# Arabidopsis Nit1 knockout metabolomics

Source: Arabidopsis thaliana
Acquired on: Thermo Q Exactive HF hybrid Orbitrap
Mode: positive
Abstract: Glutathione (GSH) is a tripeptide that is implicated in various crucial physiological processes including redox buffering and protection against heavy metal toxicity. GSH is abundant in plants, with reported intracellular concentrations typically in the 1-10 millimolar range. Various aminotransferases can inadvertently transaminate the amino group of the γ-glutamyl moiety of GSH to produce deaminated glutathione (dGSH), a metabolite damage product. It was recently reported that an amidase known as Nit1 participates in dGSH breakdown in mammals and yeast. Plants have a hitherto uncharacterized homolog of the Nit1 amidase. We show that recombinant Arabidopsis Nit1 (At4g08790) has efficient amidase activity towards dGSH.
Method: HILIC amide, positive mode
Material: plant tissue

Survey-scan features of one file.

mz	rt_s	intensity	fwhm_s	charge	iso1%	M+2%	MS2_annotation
100.0758	10	9.8e6	3	-	-	-
100.0758	15	1.0e7	2	1	6	-
100.0758	22	1.0e7	11	-	-	-
100.0758	31	1.0e7	6	-	-	-
100.0758	42	1.0e7	14	-	-	-
100.0758	49	9.8e6	2	-	-	-
536.1661	52	1.8e7	2	1	53	33
663.4544	52	1.3e7	2	1	43	11
680.4812	52	6.7e6	2	1	47	10
376.3061	54	3.5e7	2	1	22	3	C20H42NO5+
359.2796	54	2.4e7	2	1	21	3
364.2697	54	1.0e8	2	1	20	3
347.2432	54	4.3e7	2	1	20	3
279.1594	55	8.9e6	2	1	18	-
338.3421	57	3.5e7	2	1	25	3
235.1477	57	9.4e6	2	1	10	3
226.1804	57	2.0e7	2	1	14	-	C13H24NO2+
228.1961	57	8.0e6	2	1	14	-
244.1910	57	5.7e6	2	1	14	-	C13H26NO3+
207.1593	61	5.5e7	2	1	11	1	C10H23O4+
224.1859	61	1.5e7	2	1	10	-	C10H26NO4+
131.1068	61	6.9e6	2	1	7	-	C7H15O2+
163.1329	61	2.4e7	2	1	8	1
364.1151	62	7.8e6	2	1	19	8	C17H22N3O2S2+
228.1960	62	3.9e7	2	1	14	1	C13H26NO2+
234.0983	62	2.8e7	2	1	9	-
334.1045	62	7.3e6	2	1	17	8	C16H20N3OS2+
239.1280	63	1.0e7	2	1	14	-	C13H19O4+
256.1545	63	6.2e6	2	1	16	-	C13H22NO4+
171.1493	63	2.8e7	2	1	9	-
220.0827	63	5.4e6	2	1	9	12	C9H18NOS2+
149.1174	64	2.1e7	2	1	7	-
216.1417	64	1.0e7	2	1	11	16
224.1080	65	7.2e6	3	1	11	-
202.1261	65	1.6e9	2	1	11	5
138.1279	65	1.0e7	2	1	11	-	C9H16N+
240.0820	65	5.9e6	3	1	12	7
247.1840	65	5.9e6	3	1	15	-	C12H27N2OS+
192.0512	66	6.0e6	2	-	-	-
178.0356	67	1.7e8	2	1	6	9	sulforaphane, C6H11NOS2 [M+H]+
114.0373	67	4.1e7	2	1	6	4
341.2802	67	1.9e7	2	1	23	-	CUDA (internal standard), C19H36N2O3 [M+H]+
205.0973	67	1.4e7	2	1	13	-
188.1105	67	4.6e8	2	1	10	5
164.0199	68	5.7e6	2	-	-	-	C5H10NOS2+
191.1101	68	5.4e7	2	1	9	4	C9H19O2S+
131.0526	69	8.2e7	2	1	7	5	C6H11OS+
103.0577	69	3.3e7	2	1	6	4	C5H11S+
100.0758	69	1.3e7	6	-	-	-
148.0791	69	9.7e6	2	1	7	5
174.0949	69	1.0e8	2	1	8	5	C8H16NOS+
204.1444	70	1.3e7	2	1	7	-
121.0860	70	1.2e7	2	1	7	2
216.1960	70	5.9e6	2	1	12	-
160.0791	71	7.8e8	2	1	7	5	C7H14NOS+
205.1372	71	5.6e6	2	-	-	-	C9H21N2OS+
88.0758	72	5.8e6	2	-	-	-
179.0738	72	2.0e7	2	-	-	-	C7H15O3S+
147.0474	72	6.8e6	2	-	-	-
129.0369	73	6.7e7	2	1	6	4	C6H9OS+
221.0923	73	1.9e7	2	1	14	-
168.0455	73	1.0e7	3	-	-	-
146.0635	74	2.6e9	3	1	6	5	C6H12NOS+
98.0602	74	5.7e7	3	1	5	-	C5H8NO+
163.0901	74	5.0e7	3	1	7	4
101.0421	74	3.5e7	3	1	7	4
87.0264	74	2.8e7	1	1	4	4	C4H7S+
147.0631	74	1.8e7	3	-	-	-
291.1198	74	1.3e7	3	1	14	9	C12H23N2O2S2+
184.0196	74	5.6e6	3	-	-	-
100.0758	74	4.1e7	3	1	5	-
87.0265	75	2.3e7	2	-	-	-	C4H7S+
132.0479	75	2.2e7	3	1	6	4	C5H10NOS+
175.0868	76	5.9e7	2	1	10	-	C10H11N2O+
130.0653	76	1.5e7	2	1	9	-
205.0974	76	1.2e8	2	1	12	1	C11H13N2O2+
160.0759	76	2.4e7	2	1	11	-	C10H10NO+
792.5626	76	1.1e7	2	1	48	18
529.1823	76	8.9e6	2	1	28	6	C26H29N2O10+
244.1910	77	2.0e7	2	1	12	-	C13H26NO3+
400.1243	77	1.3e7	2	1	19	-	C17H22NO10+
226.1804	77	1.0e7	2	1	15	-
764.5314	77	3.5e7	2	1	45	14
585.4520	77	6.7e6	2	1	37	-	C37H61O5+
117.1023	78	1.1e7	2	1	5	-
114.0914	79	1.6e8	2	1	0	-
115.0948	79	1.0e7	3	1	3	-
236.1140	79	6.2e6	2	1	11	9
400.1244	80	1.1e8	2	1	19	3	C17H22NO10+
237.0696	80	1.9e7	2	1	12	4	C11H13N2O2S+
421.0537	80	6.2e6	2	1	19	-
207.0590	81	6.7e6	2	1	10	-	C10H11N2OS+
336.1082	81	1.0e8	2	1	18	2	C16H18NO7+
465.1662	82	7.4e6	2	1	26	-
435.1556	82	6.8e6	2	-	-	-
130.0652	82	3.9e7	3	1	14	-	C9H8N+
170.1177	82	3.3e7	2	1	9	-	C9H16NO2+
188.1283	82	1.6e7	2	1	10	-	C9H18NO3+
323.1241	82	2.5e8	2	1	16	2
306.0976	82	1.3e8	2	1	16	2
162.0407	82	1.9e7	1	1	6	-	C6H12NS2+
348.1195	82	7.5e6	2	-	-	-	C16H18N3O6+
336.1082	83	1.2e8	2	1	17	2	C16H18NO7+
353.1348	83	7.7e7	2	1	17	3	C16H21N2O7+
160.0759	83	1.8e7	2	1	9	-	C10H10NO+
380.1102	83	1.1e7	2	1	17	-
97.0398	83	5.5e6	2	-	-	-	C4H5N2O+
350.0996	84	1.2e7	2	1	16	8
195.1230	85	4.2e7	2	1	9	1
575.1765	85	3.8e7	2	1	29	7	C28H31O13+
610.2136	85	8.3e6	3	1	32	7	C28H36NO14+
239.1491	85	3.4e7	2	1	10	1	C10H23O6+
256.1757	85	2.3e7	2	1	11	1	C10H22O6 [M+NH4]+
300.2020	86	8.0e6	2	1	13	2	C12H26O7 [M+NH4]+
369.1184	87	2.0e7	3	1	18	6	C17H21O9+
89.0710	88	1.1e7	2	1	3	-
79.0213	88	7.9e6	2	1	2	5
151.0966	88	2.9e7	3	1	6	1
176.0708	88	2.5e7	4	1	11	-
168.1232	88	1.2e7	3	1	7	-
204.0658	88	8.9e6	4	1	11	-	C11H10NO3+
207.0767	89	5.6e6	3	1	10	-	C10H11N2O3+
221.0922	89	2.3e8	4	1	12	1	C11H13N2O3+
146.0602	89	2.7e7	2	1	11	-	C9H8NO+
259.0482	89	1.1e7	4	1	11	8
243.0743	90	7.0e6	4	1	10	-
191.0817	91	1.6e8	3	1	11	-	C10H11N2O2+
298.3472	91	9.4e6	3	1	22	2	C20H44N+
174.0552	91	8.3e6	3	1	11	-	C10H8NO2+
229.0377	91	6.7e6	3	1	11	9
213.0638	91	6.3e6	4	1	11	-
146.0603	92	2.2e7	2	-	-	-	C9H8NO+
116.0530	92	1.2e7	2	1	6	5	C5H10NS+
180.0513	92	1.0e7	3	1	5	10	C6H14NOS2+
146.0635	92	7.9e6	25	-	-	-	C6H12NOS+
123.0554	93	3.7e7	2	-	-	-
220.1368	95	8.5e7	3	1	11	4	C10H22NO2S+
203.1103	95	5.9e6	3	1	10	3
398.1386	99	6.3e6	4	1	20	3	C17H24N3O6S+
145.0761	99	5.6e6	2	-	-	-
323.1241	99	7.1e6	4	1	16	3	C15H19N2O6+
121.9663	100	7.2e6	2	1	2	28
144.9823	101	1.7e8	3	1	4	45
103.9556	101	1.1e7	2	1	2	41
186.2218	102	1.2e8	3	1	13	1	C12H28N+
139.0504	102	1.2e7	6	1	7	-
121.0398	102	6.5e6	5	1	7	-	C6H5N2O+
322.0925	105	1.1e7	5	1	16	-	C15H16NO7+
191.0817	106	7.9e6	5	1	12	-	C10H11N2O2+
221.0924	106	8.5e6	4	1	11	1	C11H13N2O3+
206.1212	111	1.2e7	3	1	9	4	C9H20NO2S+
100.0758	115	9.8e6	6	-	-	-
146.0635	116	5.7e6	85	-	-	-	C6H12NOS+
344.1202	118	7.2e6	5	1	12	8
100.0758	119	9.3e6	9	-	-	-
144.9823	121	1.1e7	11	-	-	-
441.1370	122	8.7e6	5	1	19	4
457.1111	122	6.3e6	5	1	19	7
239.0916	123	1.4e7	5	1	12	1	C12H15O5+
436.1818	123	1.4e8	5	1	20	4
191.1432	126	8.4e6	5	1	13	-	C13H19O+
192.0657	129	6.5e6	5	1	11	-
100.0758	130	9.1e6	22	-	-	-
302.1601	131	2.5e7	4	1	15	2	Phenylethyl 2-Glucoside, C14H20O6 [M+NH4]+
207.1382	131	3.1e7	5	1	14	1	C13H19O2+
404.2283	131	2.3e7	5	1	21	3	C19H34NO8+
225.1487	131	1.4e7	5	1	13	-	C13H21O3+
302.1238	131	6.6e6	5	1	13	2
130.1592	132	1.0e8	2	1	9	-
298.0972	134	3.9e7	4	1	11	5	5'-methylthioadenosine, C11H15N5O3S [M+H]+
144.9823	134	3.6e7	5	1	4	46
237.1124	134	8.7e6	5	1	12	-	C13H17O4+
371.2068	134	6.0e6	5	1	21	4
102.0551	134	5.8e6	2	-	-	-
209.1538	134	5.5e6	11	1	13	-	C13H21O2+
350.2178	138	5.5e6	4	1	16	-	C16H32NO7+
344.1200	139	9.4e6	5	1	12	9
131.0526	139	6.0e6	4	1	7	4	C6H11OS+
398.1385	142	1.1e7	7	1	19	3	C17H24N3O6S+
352.1507	142	9.9e6	6	1	16	2	C16H22N3O6+
130.1591	142	6.5e6	8	1	9	-
288.1444	142	5.6e6	4	1	16	-
368.1279	143	4.3e7	6	1	16	11	C16H22N3O5S+
371.1274	143	2.6e7	5	1	17	4	C16H23N2O6S+
369.1185	143	1.7e7	12	1	28	-
189.0483	143	1.3e7	5	1	10	5	C10H9N2S+
401.1381	143	1.2e7	5	1	20	3
431.3927	143	7.2e6	4	1	26	4
116.1435	143	6.6e6	3	1	7	-
351.1012	143	6.1e6	6	1	20	4	C16H19N2O5S+
169.1898	143	3.5e7	3	1	7	-
436.1818	146	4.7e7	4	1	20	4
403.3615	146	1.0e7	2	1	26	3
170.1177	146	6.5e6	58	1	10	-	C9H16NO2+
362.1450	146	5.7e6	5	1	15	-	C15H24NO9+
239.0916	146	5.5e6	4	1	12	-	C12H15O5+
150.1428	149	2.3e8	3	1	7	-
91.0693	149	9.8e6	2	1	4	-
165.0582	150	3.8e7	4	1	7	5
147.0475	150	3.6e7	4	1	6	4
144.0843	150	1.3e7	2	1	7	-	C7H14NS+
119.0527	150	5.8e6	4	1	6	5
302.1601	151	1.1e7	6	1	14	2	Phenylethyl 2-Glucoside, C14H20O6 [M+NH4]+
298.0972	151	1.1e7	6	1	11	-	5'-methylthioadenosine, C11H15N5O3S [M+H]+
375.3300	151	1.0e7	4	1	23	3
100.0758	151	7.9e6	9	-	-	-
324.0937	152	2.6e7	6	1	13	9	C12H22NO5S2+
400.1066	152	8.6e6	6	-	-	-	C17H22NO8S+
298.1864	153	7.7e6	4	1	12	-
207.1382	154	1.4e7	5	1	13	-	C13H19O2+
404.2283	154	1.1e7	6	-	-	-	C19H34NO8+
225.1487	154	6.4e6	6	-	-	-	C13H21O3+
102.1278	154	1.5e8	1	-	-	-	C6H16N+
102.1277	156	8.2e8	3	1	0	-	C6H16N+
103.1310	156	5.5e7	3	1	3	-
266.2441	156	2.1e7	2	1	13	-
104.0455	157	2.3e7	10	1	2	4
370.0959	157	1.2e7	5	1	18	4	C16H20NO7S+
343.1327	158	8.7e6	7	1	17	4
61.0399	160	7.1e6	3	-	-	-
100.0758	163	8.1e6	16	-	-	-
88.1122	166	7.4e6	1	-	-	-
130.0500	168	7.1e6	26	-	-	-
371.1275	171	7.1e6	4	1	17	3	C16H23N2O6S+
291.2360	172	1.2e7	3	1	16	-
100.0758	173	7.7e6	3	-	-	-
368.1279	174	8.6e6	7	1	16	-	C16H22N3O5S+
324.0937	174	1.3e7	7	1	12	8	C12H22NO5S2+
130.0500	174	7.0e6	5	-	-	-
74.0965	177	2.5e7	2	1	5	-
387.1290	177	1.4e7	8	1	20	-
409.1110	177	6.2e6	8	1	20	2
130.0864	178	8.7e6	2	1	7	-
100.0758	178	8.2e6	5	-	-	-
225.0759	179	5.8e8	8	1	12	1
207.0654	179	2.8e8	8	1	12	1	C11H11O4+
404.1556	179	1.0e8	6	1	19	3
425.0848	179	1.4e7	8	-	-	-
175.0392	179	7.9e6	7	-	-	-	C10H7O3+
432.1869	179	5.3e6	8	1	17	-	C19H30NO10+
147.0951	181	1.2e7	4	1	6	4
538.2289	181	9.9e6	7	1	26	7
145.0795	182	5.3e6	3	-	-	-
60.0811	182	5.3e6	2	1	6	-
207.1381	184	6.2e7	3	1	15	1
160.0758	184	4.3e7	2	1	11	-	C10H10NO+
342.1044	184	1.5e7	3	1	12	9	C12H24NO6S2+
387.2017	184	9.5e6	3	1	21	4
404.2282	184	7.3e6	3	1	20	2
104.1067	185	1.3e8	2	-	-	-	C5H14NO [M]+
100.0758	185	8.6e6	9	-	-	-
113.1635	186	1.5e8	3	1	4	-
104.1069	187	2.1e9	3	1	0	-	C5H14NO [M]+
105.1102	187	1.1e8	4	1	2	-
270.2025	187	9.6e6	2	-	-	-
108.1321	187	5.7e6	3	-	-	-
147.0475	190	3.7e7	2	-	-	-
103.0578	190	9.7e6	1	1	8	6	C5H11S+
164.0740	192	9.3e7	7	1	7	-
147.0475	192	7.2e7	6	1	6	4
100.0758	192	2.3e7	9	1	5	-
119.0527	192	1.2e7	7	-	-	-	C5H11OS+
286.2744	193	1.6e7	3	1	17	2
369.1184	197	5.7e6	8	-	-	-	C17H21O9+
130.0500	199	1.1e7	23	-	-	-
220.1182	200	1.8e8	5	1	10	1	pantothenic acid, C9H17NO5 [M+H]+
129.1023	200	5.9e6	12	1	6	-	C6H13N2O+
100.0758	201	8.2e6	2	-	-	-
364.0878	201	6.0e6	7	1	15	-	C13H18NO11+
225.0759	203	3.3e8	7	1	12	1
207.0654	203	1.5e8	7	1	12	1
404.1555	203	4.7e7	7	1	18	3
130.0500	203	1.2e7	4	1	8	-
425.0848	203	9.1e6	7	1	19	6
387.1289	203	7.9e6	7	1	19	-
150.0585	203	6.5e6	6	1	7	-	C5H12NO2S+
208.1415	204	6.0e6	9	-	-	-
100.0758	206	8.8e6	5	-	-	-
139.0503	207	1.4e7	5	1	6	-
342.1044	208	1.6e7	8	1	12	9	C12H24NO6S2+
404.2283	210	6.3e6	13	-	-	-	C19H34NO8+
146.0635	210	5.4e6	12	-	-	-	C6H12NOS+
130.0501	211	1.2e7	4	-	-	-
138.0551	213	9.5e6	8	1	8	-
780.5540	215	7.4e6	17	-	-	-	PC 36:5, C44H78NO8P [M+H]+
130.0500	216	1.4e7	11	-	-	-
307.0849	218	1.3e7	2	1	13	-	C12H19O7S+
571.4726	218	1.2e7	1	1	39	-
211.1331	218	7.9e6	2	-	-	-
162.0550	218	6.4e6	4	1	7	-	Indole-3-carboxylic acid, C9H7NO2 [M+H]+
328.1426	218	5.9e6	1	-	-	-
573.4883	218	5.3e6	1	1	45	-
760.5130	218	9.2e6	1	1	42	-
778.5387	218	5.3e6	11	1	47	-	PC 36:6, C44H76NO8P [M+H]+
146.0635	220	5.7e6	5	-	-	-	C6H12NOS+
146.0635	223	6.0e6	5	-	-	-	C6H12NOS+
146.0635	227	5.6e6	5	-	-	-	C6H12NOS+
124.0395	233	6.0e6	6	1	7	-
100.0758	235	1.1e7	28	-	-	-
343.0885	241	9.1e6	13	1	12	8
100.0758	245	1.0e7	13	-	-	-
170.1177	245	7.2e6	58	1	9	-	C9H16NO2+
146.0635	246	5.4e6	7	-	-	-	C6H12NOS+
314.1812	249	5.4e6	11	-	-	-	C12H28NO8+
289.0557	253	1.5e7	11	-	-	-	C11H13O9+
780.5542	260	8.2e6	3	1	46	-	C44H78NO8P [M+H]+
136.0619	263	6.3e6	2	-	-	-	C5H6N5+
136.0619	267	1.7e7	5	1	5	-	C5H6N5+
162.0762	271	1.3e7	4	1	6	-	C6H12NO4+
100.0758	271	9.7e6	16	-	-	-
124.0394	281	2.1e7	3	1	6	-
286.0924	281	1.4e7	3	1	11	2	C12H16NO7+
100.0758	282	9.7e6	6	-	-	-
102.1279	282	6.6e6	64	-	-	-	C6H16N+
117.0850	283	5.3e8	4	1	4	-
233.1630	283	7.1e7	3	1	7	-
118.0820	284	6.1e6	4	1	7	-
118.0884	285	8.0e6	2	-	-	-
268.1043	286	6.1e7	5	1	10	1	C10H13N5O4 [M+H]+
528.1804	286	5.5e6	3	1	27	-
236.1140	287	2.7e7	5	1	9	8	C10H22NOS2+
398.1670	287	1.8e7	6	1	17	8
113.1636	287	7.9e6	4	1	4	-
104.1070	288	2.2e8	9	1	0	-	C5H14NO [M]+
105.1104	288	1.2e7	8	1	3	-
504.2808	289	6.4e6	5	1	25	4	C24H42NO10+
352.1606	290	1.0e7	6	1	16	3	C14H26NO9+
372.2020	290	5.4e6	4	1	21	2	C18H30NO7+
387.1224	292	8.2e6	5	-	-	-	C16H23N2O7S+
404.1919	292	5.5e6	4	1	18	4	C18H30NO9+
145.0795	292	2.0e7	7	-	-	-
145.0795	295	2.2e7	3	-	-	-
141.0660	296	1.3e7	5	1	7	-
579.1714	298	2.6e7	4	1	31	7	Kaempferitrin, C27H30O14 [M+H]+
130.0653	298	7.8e6	2	1	9	-
102.1279	298	7.6e6	19	-	-	-	C6H16N+
528.1805	298	7.4e6	2	1	29	5
433.1133	298	7.4e6	4	1	24	5
146.0635	298	5.5e6	36	-	-	-	C6H12NOS+
145.0795	300	2.7e7	6	-	-	-
113.1636	300	2.5e7	4	1	4	-
100.0758	300	8.8e6	1	-	-	-
158.0272	300	5.7e6	4	-	-	-
104.1070	300	4.4e8	4	1	0	-
105.1103	300	2.3e7	4	1	2	-
236.1140	301	4.6e7	2	1	10	8	C10H22NOS2+
398.1670	301	3.3e7	2	1	18	8
222.0983	301	7.5e6	4	1	9	11
384.1513	301	5.8e6	4	1	17	9	C15H30NO6S2+
158.0813	304	3.1e7	2	-	-	-
105.1105	304	6.4e6	2	-	-	-
193.1259	304	2.4e7	5	1	10	5	C9H21O2S+
358.0903	304	1.4e7	5	1	14	6	C13H21KNO8+
355.1789	304	1.1e7	5	1	17	4
342.1164	304	8.9e6	5	1	19	4	C13H21NNaO8+
102.1280	304	6.2e6	5	-	-	-	C6H16N+
100.0758	305	9.8e6	7	-	-	-
466.2189	306	5.3e6	3	1	26	4
579.1715	307	2.5e7	3	-	-	-	Kaempferitrin, C27H30O14 [M+H]+
158.0813	307	8.8e7	5	1	7	-
337.1609	307	2.8e7	5	1	18	3	C13H25N2O8+
320.1343	307	1.4e7	5	1	13	2	C13H22NO8+
365.1922	307	1.0e7	5	1	17	2	C15H29N2O8+
100.0758	308	8.9e6	23	-	-	-
145.0795	309	2.9e7	8	-	-	-
160.0758	309	6.7e6	1	-	-	-	C10H10NO+
222.0983	309	1.6e7	3	1	8	9
384.1514	309	1.2e7	2	1	18	9
423.1801	311	6.5e6	4	1	18	4	C17H31N2O8S+
145.0795	312	3.0e7	3	-	-	-
162.0551	314	5.7e6	5	1	7	-
270.1550	315	6.5e6	4	1	12	2	C10H24NO7+
253.1284	315	7.2e6	4	1	11	2	C10H21O7+
399.1225	316	8.2e7	3	1	20	3
160.0758	316	4.6e7	4	1	10	-	C10H10NO+
237.0694	316	4.4e7	3	1	11	4	C11H13N2O2S+
130.0652	316	2.2e7	4	1	10	-
496.1059	316	6.6e6	3	1	19	9
206.0511	316	5.9e6	3	1	9	4
85.1323	318	1.4e7	1	-	-	-
145.0795	318	3.1e7	10	1	6	-
162.0948	318	9.0e6	2	1	8	5	C7H16NOS+
146.0635	318	5.4e6	12	-	-	-	C6H12NOS+
346.1501	320	6.3e6	4	1	15	-	C15H24NO8+
169.2572	320	5.7e6	3	1	4	-
85.1323	320	6.7e7	3	1	3	-
510.3560	320	3.7e7	3	1	27	5
145.0795	326	3.1e7	6	-	-	-
121.0649	327	6.1e7	1	1	8	-	C8H9O+
138.0915	327	2.5e7	5	1	9	-	C8H12NO+
478.1713	328	3.8e7	4	1	25	5	C23H28NO10+
90.0915	328	1.5e7	3	1	4	-
386.1448	330	9.6e6	14	1	19	3	C17H24NO9+
344.1166	330	6.2e6	3	1	15	-
358.1135	330	2.8e8	8	1	16	3
207.0654	330	1.0e8	7	1	11	1
182.0636	330	1.2e7	3	1	8	5	C9H12NOS+
341.0871	330	1.0e7	8	1	16	3	Sinapoyl malate, C15H16O9 [M+H]+
146.0635	330	6.0e6	28	1	6	-	C6H12NOS+
176.0563	330	5.9e6	3	1	6	-	C7H14NS2+
